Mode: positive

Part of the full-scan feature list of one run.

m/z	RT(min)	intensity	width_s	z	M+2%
193.913	18.61	1.0e1	4	-	-
186.956	18.62	3.9e1	15	-	-
115.966	18.64	1.6e1	4	-	-
410.762	18.65	5.1e0	4	-	-
100.934	18.65	1.2e1	9	-	-
145.934	18.67	4.4e1	4	-	-
111.971	18.67	1.3e1	4	-	-
103.958	18.67	4.1e0	5	-	-
258.888	18.68	3.5e1	4	-	-
408.800	18.68	1.4e1	4	-	-
134.987	18.68	4.1e0	5	-	-
140.992	18.70	1.2e1	4	-	-
513.806	18.70	4.1e0	4	-	-
100.929	18.72	1.0e1	8	-	-
139.021	18.72	4.8e0	3	-	-
241.888	18.74	1.4e1	3	-	-
112.961	18.74	1.1e1	5	-	-
303.886	18.74	8.1e0	9	-	-
275.890	18.75	6.1e0	4	-	-
262.854	18.76	1.4e1	4	-	-
112.953	18.76	6.1e0	3	-	-
140.996	18.77	1.0e1	5	-	-
144.945	18.77	5.1e0	4	-	-
114.968	18.79	1.8e1	9	-	-
125.970	18.79	5.1e0	5	-	-
143.960	18.80	4.1e1	17	-	-
107.953	18.80	2.2e1	20	-	-
276.897	18.81	7.1e0	6	-	-
297.090	18.81	6.1e0	3	-	-
118.944	18.82	4.5e1	26	-	-
146.939	18.82	2.1e1	2	-	-
154.973	18.82	1.2e1	6	-	-
100.932	18.82	1.1e1	10	-	-
281.046	18.82	9.1e0	3	-	-
246.864	18.83	1.9e1	4	-	-
146.946	18.84	2.0e1	3	-	-
186.960	18.85	3.8e1	11	-	-
149.948	18.85	8.1e0	5	-	-
137.969	18.86	5.1e0	5	-	-
156.971	18.87	8.1e0	6	-	-
144.956	18.87	5.1e0	4	-	-
142.964	18.88	2.9e1	10	-	-
146.938	18.90	2.0e1	4	-	-
159.968	18.91	2.0e1	10	-	-
115.941	18.91	4.1e0	5	-	-
259.868	18.92	6.7e0	5	-	-
163.944	18.93	1.9e1	8	-	-
143.963	18.94	3.3e1	4	-	-
258.887	18.95	2.8e1	4	-	-
246.863	18.95	1.4e1	5	-	-
154.967	18.96	1.0e1	6	-	-
195.917	18.96	7.1e0	5	-	-
143.958	18.97	3.0e1	7	-	-
263.871	18.98	2.0e1	4	-	-
146.944	18.98	1.7e1	4	-	-
156.965	18.98	6.1e0	5	-	-
163.102	18.98	1.1e1	4	-	-
100.929	18.99	1.0e1	6	-	-
126.963	19.01	9.1e0	6	-	-
223.065	19.01	5.1e0	5	-	-
114.077	19.02	4.1e0	4	-	-
297.088	19.03	5.1e0	6	-	-
102.013	19.03	4.1e0	4	-	-
102.088	19.03	4.1e0	7	-	-
142.963	19.04	2.5e1	13	-	-
163.937	19.04	1.2e1	3	-	-
275.897	19.04	5.1e0	6	-	-
114.974	19.05	1.1e1	5	-	-
143.963	19.06	3.3e1	7	-	-
153.955	19.06	6.1e0	3	-	-
118.944	19.07	4.3e1	10	-	-
112.958	19.07	6.1e0	5	-	-
159.966	19.08	1.6e1	12	-	-
100.935	19.09	1.1e1	5	-	-
114.964	19.10	1.2e1	6	-	-
157.994	19.10	5.1e0	5	-	-
115.959	19.12	4.1e0	6	-	-
149.047	19.13	4.1e0	5	-	-
513.809	19.13	4.1e0	7	-	-
107.950	19.14	2.1e1	7	-	-
235.871	19.16	7.1e0	6	-	-
107.954	19.17	1.4e1	4	-	-
146.941	19.18	2.1e1	8	-	-
163.942	19.18	2.0e1	5	-	-
114.069	19.19	5.1e0	5	-	-
158.004	19.20	6.1e0	7	-	-
262.869	19.20	1.2e1	4	-	-
114.976	19.20	9.1e0	4	-	-
182.959	19.20	8.1e0	4	-	-
117.937	19.21	3.9e1	45	-	-
111.967	19.21	8.1e0	5	-	-
186.962	19.23	3.3e1	6	-	-
126.961	19.24	6.1e0	5	-	-
118.943	19.25	3.7e1	9	-	-
137.964	19.25	7.1e0	3	-	-
143.957	19.26	2.9e1	5	-	-
179.075	19.26	6.1e0	7	-	-
303.879	19.26	6.1e0	8	-	-
156.960	19.26	5.1e0	5	-	-
186.958	19.27	3.4e1	6	-	-
